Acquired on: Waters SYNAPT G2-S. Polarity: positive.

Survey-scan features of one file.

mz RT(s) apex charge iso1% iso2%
195.088 14 3.9e2 - - -
130.977 23 2.1e2 - - -
138.964 26 4.7e2 - - -
142.948 38 1.9e3 - - -
273.108 46 2.1e3 - - -
154.062 46 2.1e3 - - -
241.129 46 1.9e3 - - -
155.082 46 1.5e3 - - -
142.939 51 1.5e3 - - -
169.060 51 1.3e3 - - -
265.085 51 8.3e2 - - -
187.108 51 8.2e2 - - -
112.040 55 2.1e3 - - -
231.098 55 1.7e3 - - -
224.066 55 1.5e3 - - -
346.124 55 1.3e3 - - -
241.080 55 8.5e2 - - -
253.077 55 7.7e2 - - -
188.128 55 5.6e2 - - -
158.093 59 2.1e3 - - -
150.056 59 1.9e3 - - -
313.063 59 1.8e3 - - -
136.015 59 1.6e3 - - -
149.046 59 1.6e3 - - -
364.064 59 1.5e3 - - -
142.064 59 1.3e3 - - -
230.082 59 1.3e3 - - -
170.081 59 1.1e3 - - -
203.055 59 1.0e3 - - -
332.112 59 9.6e2 - - -
261.989 59 9.5e2 - - -
235.081 59 9.3e2 - - -
354.128 59 8.9e2 - - -
196.060 59 8.8e2 - - -
173.961 59 8.4e2 - - -
363.026 59 7.2e2 - - -
405.105 59 7.2e2 - - -
299.932 59 6.9e2 - - -
170.060 59 6.3e2 - - -
206.044 59 3.7e2 - - -
